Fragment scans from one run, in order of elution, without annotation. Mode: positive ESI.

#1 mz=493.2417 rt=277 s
mz,intensity
101.1161,9
111.0599,9
126.0872,9
133.1034,12
157.0966,9
301.1442,13
361.1912,10
386.1315,9
408.0857,9
409.0923,11
464.2349,9
475.3018,13
491.2979,24
493.2439,100

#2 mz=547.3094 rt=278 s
mz,intensity
96.0566,10
125.0554,15
157.0639,9
199.0458,8
227.1273,24
228.0625,10
233.0783,8
296.1095,8
337.1033,100
338.1158,27
341.1883,9
426.2925,11
535.2971,9
545.3201,21

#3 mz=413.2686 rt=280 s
mz,intensity
83.0865,8
105.0330,11
149.0578,7
151.0676,7
169.1047,12
209.1131,11
225.0855,7
290.1792,6
331.1572,6
335.1017,9
369.1577,8
379.2599,13
411.1982,9
413.2647,100

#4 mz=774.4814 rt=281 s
mz,intensity
167.0753,9
241.0660,10
273.1740,9
337.1021,15
402.2368,10
432.2427,9
451.0430,13
523.3069,10
524.3087,19
649.3999,15
650.3945,9
722.4184,9
726.3213,10
774.4815,100

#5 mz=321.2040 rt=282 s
mz,intensity
81.0682,6
111.0812,9
123.0486,10
154.9441,7
189.9852,10
200.1053,7
224.1353,8
240.0833,7
277.1498,7
307.1959,8
307.7512,8
319.1342,9
319.1831,16
321.2051,100

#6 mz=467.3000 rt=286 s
mz,intensity
149.0686,8
159.1144,8
179.1387,7
244.0515,7
272.2011,8
299.2809,8
301.1063,7
359.6651,9
376.7013,8
438.3111,8
464.2721,11
465.1956,8
465.2508,8
467.2999,100

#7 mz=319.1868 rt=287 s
mz,intensity
105.0353,10
109.1029,7
146.0920,6
149.0550,11
150.0626,9
162.1384,10
173.1162,7
211.9988,6
217.1200,6
278.0029,7
299.2306,6
300.2985,6
317.2563,8
319.1863,100

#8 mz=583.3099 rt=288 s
mz,intensity
171.0955,9
267.1176,13
267.1499,19
277.1907,11
314.1694,11
337.1029,38
387.2382,10
390.1508,10
395.2049,12
564.3517,13
580.3473,10
581.3218,9
581.3542,16
583.3033,100

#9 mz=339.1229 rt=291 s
mz,intensity
147.0437,7
177.0547,6
255.0997,6
337.1046,100

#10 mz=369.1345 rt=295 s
mz,intensity
137.0592,8
145.0281,54
161.0634,22
175.0727,11
177.0549,100
219.0680,19
225.0894,10
245.0816,20
253.0813,10
285.1136,58
286.1148,11
367.1487,11
367.2121,10
369.1372,57

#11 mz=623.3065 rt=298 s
mz,intensity
143.1086,10
178.1200,12
261.9222,14
337.0995,27
365.1281,16
370.2059,11
446.2621,11
457.1652,11
620.3026,12
620.3548,25
620.4014,19
621.3608,12
621.4230,100
623.3060,68

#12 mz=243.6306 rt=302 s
mz,intensity
85.0946,45
105.0309,42
113.1373,36
141.0181,51
190.0914,36
192.1110,42
206.0977,41
221.0758,71
223.2781,47
228.1846,34
229.0792,36
232.1254,100
232.8836,34
240.1160,52

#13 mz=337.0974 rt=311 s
mz,intensity
173.1355,6
239.9891,5
244.0953,5
276.2326,6
335.2197,100
335.2705,5

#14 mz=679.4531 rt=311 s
mz,intensity
337.1030,44
338.1073,14
365.1356,100
366.1395,15
679.4606,25

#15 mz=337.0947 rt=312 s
mz,intensity
334.2112,5
335.2210,100

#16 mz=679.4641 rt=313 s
mz,intensity
337.1061,52
338.1073,12
363.2178,4
365.1360,100
366.1405,22
677.4490,4
679.4594,19

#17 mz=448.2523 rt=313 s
mz,intensity
116.0687,8
132.0191,10
133.1053,9
135.0804,12
142.1523,8
190.0169,10
225.1581,9
236.2525,9
366.1649,11
402.2412,25
445.2940,14
446.2342,23
446.3546,11
448.2530,100

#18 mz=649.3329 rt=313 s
mz,intensity
335.2197,39
336.2229,7
337.1052,100
338.1103,18

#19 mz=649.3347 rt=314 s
mz,intensity
335.2207,24
336.2214,7
337.1053,100
338.1091,23

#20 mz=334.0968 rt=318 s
mz,intensity
105.0338,14
149.0594,100
150.0631,16
215.0204,4
334.0975,35

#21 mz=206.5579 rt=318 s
mz,intensity
77.0355,16
105.0329,100
106.0387,10
148.0822,11
150.9794,18
165.1133,56
166.0961,16
179.0028,24
186.0358,16
195.0525,49
197.0128,41
199.0218,9
204.0576,13
204.9498,11

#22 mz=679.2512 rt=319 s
mz,intensity
337.1051,45
338.1094,7
365.1353,100
366.1396,17

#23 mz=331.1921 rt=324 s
mz,intensity
105.0324,8
149.0598,100
150.0629,8
215.1092,11
267.1763,4
285.1835,20
329.1602,5
331.1964,14

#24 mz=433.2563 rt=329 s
mz,intensity
147.0796,5
187.1145,6
250.8473,6
333.1624,6
333.2018,23
334.1632,5
367.1805,12
368.1779,5
385.1903,8
399.2910,8
401.2361,5
417.2995,6
431.2406,79
433.2599,100

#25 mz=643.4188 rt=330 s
mz,intensity
149.0582,7
239.1137,5
333.2019,100
334.1656,7
334.2066,38
335.2159,21
337.0630,7
337.1049,85
338.1089,10
376.8632,5
457.2799,5
625.3615,8
641.3394,9
641.4849,8

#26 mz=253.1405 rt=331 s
mz,intensity
105.0352,12
122.0301,7
149.0055,10
149.1273,7
172.9496,5
192.1641,6
196.1310,7
231.0624,9
237.2241,9
253.1391,100

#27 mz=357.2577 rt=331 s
mz,intensity
105.0321,4
159.1125,4
163.0759,19
165.0992,5
177.1304,6
178.1207,4
213.9576,4
244.9575,4
245.2436,5
287.1586,3
341.2928,5
355.1932,5
355.2839,16
357.2629,100

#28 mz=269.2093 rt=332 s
mz,intensity
95.0852,8
97.0623,9
109.0844,8
109.0980,8
139.1108,8
151.1094,8
175.0738,7
180.9070,8
197.0321,8
225.2253,7
237.0781,10
247.1622,8
251.2005,8
269.2095,100

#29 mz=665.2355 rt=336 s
mz,intensity
217.0749,5
227.1299,6
315.1891,5
333.2050,5
335.2224,5
337.1046,92
338.1069,7
347.1967,5
351.1199,100
352.1242,31
367.1780,7
663.3045,5
663.3477,5
663.4205,6

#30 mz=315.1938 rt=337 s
mz,intensity
105.0314,6
149.0597,100
150.0617,12
313.2353,22
315.1927,54

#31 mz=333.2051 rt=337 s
mz,intensity
89.0660,2
99.0803,4
149.0581,51
150.0634,2
195.1246,2
243.1857,2
247.1348,2
331.1906,4
333.2037,100

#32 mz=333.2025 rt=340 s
mz,intensity
149.0592,61
150.0686,6
150.0899,3
157.1022,3
193.1177,8
219.1428,6
229.1107,3
249.2184,3
268.1696,3
303.1613,3
305.2570,3
331.1878,4
333.2030,100

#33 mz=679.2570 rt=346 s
mz,intensity
337.1040,61
338.1071,8
365.1353,100
366.1391,25

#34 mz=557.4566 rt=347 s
mz,intensity
137.1328,6
149.1313,5
157.0965,8
161.1292,9
201.1610,8
233.0807,5
279.2324,6
392.2953,5
521.3655,6
521.4554,6
522.4385,10
539.4451,11
555.3954,6
557.4603,100

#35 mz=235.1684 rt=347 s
mz,intensity
134.9950,7
138.9837,6
147.1239,11
167.1112,8
175.1518,9
179.0555,7
179.1086,22
219.2134,8
235.1709,100

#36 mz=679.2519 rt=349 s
mz,intensity
333.2039,9
334.2050,5
337.1049,100
338.1082,22
365.1363,61
366.1400,18

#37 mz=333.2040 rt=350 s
mz,intensity
125.0209,2
149.0595,52
150.0606,8
240.2690,2
261.1032,2
315.1931,12
316.2015,3
327.3032,2
331.2025,3
333.2039,100

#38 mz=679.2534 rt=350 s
mz,intensity
333.2047,8
337.1055,100
338.1075,24
365.1363,74
366.1389,19

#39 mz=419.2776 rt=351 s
mz,intensity
149.0625,8
189.0405,5
191.0306,6
204.0712,5
224.1659,6
271.2037,5
292.2220,6
308.0186,5
318.9944,5
350.9511,5
400.2084,5
417.2643,12
417.3205,5
419.2755,100

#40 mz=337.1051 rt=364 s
mz,intensity
146.1045,1
150.8810,1
163.0738,1
163.1516,1
171.0297,1
211.1753,1
226.9046,1
241.2781,1
255.1032,1
327.1815,1
327.2086,1
335.2041,1
335.2567,12
337.1054,100

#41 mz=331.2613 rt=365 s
mz,intensity
105.0317,4
109.0979,4
124.1183,4
149.0601,76
150.0652,15
150.1349,3
207.1403,4
240.2748,4
254.1212,4
274.1379,3
285.1440,5
293.1870,3
298.1242,5
331.2597,100

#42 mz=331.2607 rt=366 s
mz,intensity
105.0335,12
149.0597,100
149.1328,5
150.0616,7
163.1507,5
167.1395,4
207.1132,5
231.2128,4
237.1442,4
331.2632,60

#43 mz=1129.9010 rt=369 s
mz,intensity
149.1330,6
177.1626,4
195.1380,6
249.1851,4
263.1998,4
323.2742,6
341.2849,12
342.2861,4
359.2936,100
360.2979,26
735.5927,8
736.5965,5
753.6025,38
754.6049,19

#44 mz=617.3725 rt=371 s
mz,intensity
89.0601,6
133.0866,10
166.0928,3
177.1139,5
221.1393,3
337.1057,24
338.1108,6
451.2389,3
606.3784,7
606.8744,5
614.8512,5
614.8994,19
615.3952,19
617.3716,100

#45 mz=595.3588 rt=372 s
mz,intensity
89.0593,8
127.1504,6
133.0869,10
177.1093,6
232.1352,5
247.2069,7
291.2301,5
311.2083,5
584.3682,14
584.8721,9
592.3632,8
592.8794,17
593.3770,22
595.3567,100

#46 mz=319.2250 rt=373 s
mz,intensity
99.0791,2
110.1054,2
149.0648,2
193.1220,1
219.2180,2
235.2375,1
249.2155,1
253.7249,2
256.9213,1
286.1337,1
316.9198,2
317.2094,11
317.2594,2
319.2242,100

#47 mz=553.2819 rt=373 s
mz,intensity
89.0610,4
393.2088,4
409.2436,5
421.2085,3
435.2204,4
451.2125,4
465.2336,5
481.2531,3
509.2547,8
525.2877,5
535.2623,3
551.2626,3
551.3278,33
553.2809,100

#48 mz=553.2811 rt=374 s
mz,intensity
99.0814,3
221.1505,3
227.1300,3
334.0562,3
407.1885,4
435.2263,4
438.2269,4
453.2719,4
465.2328,6
466.2426,6
495.2455,3
509.2522,8
551.3325,33
553.2797,100

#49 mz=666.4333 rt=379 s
mz,intensity
184.0735,100
185.0791,5
337.1029,31
338.1096,13
663.3975,5
663.4637,51
663.9384,5
664.4651,31
666.4382,58

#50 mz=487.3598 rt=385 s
mz,intensity
85.1007,2
89.0579,2
133.0856,1
210.1086,1
283.3501,1
303.2019,1
329.2609,1
373.2161,1
396.2372,1
471.3627,1
474.6824,1
485.3444,12
485.6695,1
487.3604,100

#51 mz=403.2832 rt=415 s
mz,intensity
121.0999,3
174.1386,3
199.1281,3
202.1700,2
301.1875,3
302.2768,4
313.2104,3
343.2576,2
387.2887,3
401.2288,5
401.2664,19
401.3115,38
401.3853,3
403.2804,100

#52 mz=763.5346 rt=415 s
mz,intensity
333.2408,7
393.2614,100
394.2665,30
395.2830,4
743.5491,4
760.5816,12
761.5858,7

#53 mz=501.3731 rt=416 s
mz,intensity
87.0431,1
111.1176,1
168.1060,1
240.1453,1
267.2885,1
303.1885,1
305.1141,2
325.2964,2
329.2501,2
358.2008,2
365.1270,1
388.2813,1
499.3835,25
501.3741,100

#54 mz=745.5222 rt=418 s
mz,intensity
365.1364,55
366.1433,7
375.2507,100
376.2558,20
393.2619,84
394.2633,24
403.2800,12

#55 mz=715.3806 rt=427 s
mz,intensity
337.1050,100
338.1088,23
401.2645,10

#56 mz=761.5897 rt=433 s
mz,intensity
377.2669,44
378.2701,8
379.2824,35
380.2872,8
403.2800,4
405.2979,100
406.3011,25
407.3059,4

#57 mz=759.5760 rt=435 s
mz,intensity
379.2821,24
380.2858,6
403.2822,100
404.2864,27
405.2962,6

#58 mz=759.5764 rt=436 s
mz,intensity
379.2813,28
380.2835,5
403.2821,100
404.2857,24
405.2905,5

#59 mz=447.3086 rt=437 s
mz,intensity
123.1253,2
136.0713,5
219.1137,3
221.2268,4
227.1236,3
321.2665,3
348.2799,3
370.8109,3
399.2436,3
413.3427,3
427.3546,3
445.2342,11
445.2876,11
447.3084,100

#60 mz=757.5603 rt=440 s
mz,intensity
377.2657,58
378.2712,13
403.2809,100
404.2867,31

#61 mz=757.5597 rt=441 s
mz,intensity
377.2660,83
378.2692,19
403.2814,100
404.2844,22

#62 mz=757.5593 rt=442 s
mz,intensity
377.2657,93
378.2701,25
399.2486,6
400.2514,5
403.2821,100
404.2844,23
405.2923,6

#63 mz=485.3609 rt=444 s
mz,intensity
157.1167,6
185.1383,4
203.1807,4
221.1154,4
405.9997,4
466.3910,4
482.3713,4
483.1551,6
483.2744,5
483.3805,100
485.3582,67

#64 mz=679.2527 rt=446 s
mz,intensity
337.1030,43
338.1097,9
339.1104,4
365.1354,100
366.1397,19
367.1469,4
677.3938,6
677.4304,6

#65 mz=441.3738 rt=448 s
mz,intensity
133.0998,29
149.1302,33
161.1291,14
189.1615,17
201.1615,21
203.1743,19
217.1925,15
405.3505,17
423.3607,58
424.3650,20
425.3473,20
439.3249,25
439.3557,20
441.3687,100

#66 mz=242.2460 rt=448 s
mz,intensity
84.0803,87
142.9339,41
158.0036,100
197.0738,67

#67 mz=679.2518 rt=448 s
mz,intensity
337.1045,52
365.1374,100
366.1408,25
675.4742,5
676.4589,9
677.4064,5

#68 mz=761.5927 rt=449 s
mz,intensity
381.2955,13
403.2821,100
404.2841,25

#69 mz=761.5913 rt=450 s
mz,intensity
381.2993,11
403.2823,100
404.2869,26

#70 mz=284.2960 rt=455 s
mz,intensity
101.0581,8
123.1186,6
163.0729,6
167.1420,6
230.1166,9
240.2034,6
241.1976,5
243.2423,11
247.2399,5
248.2531,7
253.0399,9
256.2725,6
266.2528,5
284.2925,100

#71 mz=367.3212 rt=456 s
mz,intensity
81.0691,5
83.0845,7
95.0848,9
121.1014,8
149.1292,4
289.2906,9
307.2970,5
365.1376,100

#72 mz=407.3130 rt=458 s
mz,intensity
81.0724,3
95.0485,4
95.0830,4
110.0980,3
121.1017,6
145.1071,5
212.1706,4
267.1772,3
287.2777,5
360.3190,6
364.1916,4
385.2673,4
405.2633,4
407.3148,100

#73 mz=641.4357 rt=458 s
mz,intensity
117.0944,6
149.0652,4
175.1297,9
186.1220,6
233.1668,5
302.2080,4
311.3002,4
401.2820,4
433.2448,5
630.4413,5
630.9552,5
638.4918,4
639.4567,13
641.4346,100

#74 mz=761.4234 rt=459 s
mz,intensity
337.1046,100
338.1067,12
339.1129,5
375.2519,8
379.2845,10
447.3061,17
448.3115,7

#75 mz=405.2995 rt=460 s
mz,intensity
105.0713,3
120.9659,6
137.0619,3
142.0838,3
143.0544,3
187.1507,4
267.2137,3
283.2548,3
339.2371,4
361.3572,3
378.1698,3
385.3535,6
389.3104,3
405.2985,100

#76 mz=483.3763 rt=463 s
mz,intensity
83.0869,3
97.0993,2
125.0964,1
189.1161,1
227.1271,2
323.2936,2
377.1720,1
419.2838,1
480.5444,1
481.2751,2
481.3661,27
481.5552,2
483.3794,100

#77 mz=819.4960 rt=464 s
mz,intensity
141.1662,5
184.0777,7
313.2329,5
365.1277,5
405.2958,11
406.3062,7
422.2896,7
441.3377,6
485.3528,5
503.3236,6
816.5031,5
817.4933,7
817.5610,17
819.4994,100

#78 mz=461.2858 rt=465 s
mz,intensity
97.1014,7
109.1025,7
137.1343,7
149.1281,9
175.1468,7
231.1434,7
257.2231,7
401.2690,10
427.3521,8
442.3837,7
443.3499,10
459.3413,10
459.3800,9
461.2857,100

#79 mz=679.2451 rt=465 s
mz,intensity
337.1040,47
338.1088,13
339.1132,4
365.1369,100
366.1394,24
367.1361,6
677.4077,11

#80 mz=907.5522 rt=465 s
mz,intensity
151.0770,3
287.2134,3
357.2538,4
415.1848,5
449.3283,3
483.3830,3
484.3961,3
510.3130,3
533.3802,3
593.0257,3
613.4373,3
903.6133,5
904.6257,4
907.5499,100

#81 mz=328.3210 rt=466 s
mz,intensity
81.0693,9
93.0709,11
111.1095,11
119.0484,9
121.1022,10
123.1075,9
125.1334,9
145.0996,9
257.1631,10
263.8947,14
275.2487,11
310.3164,17
326.3781,11
328.3233,100

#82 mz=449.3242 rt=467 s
mz,intensity
99.0792,6
120.0884,6
135.1148,6
163.1530,8
165.1251,9
172.0791,7
199.0123,12
259.2451,6
269.1585,7
370.0874,11
446.2981,13
447.2455,16
447.2953,18
449.3274,100

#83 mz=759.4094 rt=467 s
mz,intensity
337.1052,100
338.1082,18
445.2938,16
446.2910,7
755.5724,6
756.5728,5

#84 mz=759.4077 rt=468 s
mz,intensity
337.1054,100
338.1068,16
445.2940,21
446.2919,9
755.5026,5
755.5623,15
756.5814,11
757.5623,8
757.6043,5

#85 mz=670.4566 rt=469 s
mz,intensity
117.0927,3
157.0889,2
175.1282,5
361.4367,2
389.2512,2
429.3065,2
488.3469,2
659.9521,4
667.4227,4
667.4634,7
667.5150,9
667.9750,7
668.5024,6
670.4580,100

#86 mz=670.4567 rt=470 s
mz,intensity
110.1196,7
175.1344,5
186.1223,5
215.1465,6
227.1214,5
321.1740,4
331.2066,5
333.0902,4
355.2897,5
667.4700,7
667.5164,11
668.4732,8
668.5127,11
670.4565,100

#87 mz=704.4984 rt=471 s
mz,intensity
97.0301,10
138.0899,16
357.2657,14
365.1370,89
366.1393,11
524.4395,16
540.4642,53
542.4396,100
543.4465,21
687.4814,15
701.4512,15
701.4915,13
702.4333,21
702.4985,10

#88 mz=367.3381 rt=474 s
mz,intensity
145.1043,5
305.2852,5
365.1365,100
367.3380,17

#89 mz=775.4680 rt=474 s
mz,intensity
115.0763,3
159.1044,3
161.1387,3
162.1383,4
171.1155,3
227.8601,3
305.1669,4
337.0983,4
357.2594,4
365.1424,4
771.5320,5
773.3738,7
773.5266,6
775.4703,100

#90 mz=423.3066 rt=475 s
mz,intensity
95.0868,11
149.1293,15
153.0000,12
153.0901,12
180.1885,13
187.1132,11
199.1091,13
231.1645,10
248.3000,11
269.1875,10
317.9992,10
365.1280,10
421.2161,12
423.3077,100

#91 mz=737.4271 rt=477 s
mz,intensity
337.1047,100
338.1069,15
339.1097,7
423.3104,7
735.4461,16

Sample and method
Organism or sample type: Homo sapiens
MS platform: maXis
Material: feces
Title: Danone fermentation study
Accession: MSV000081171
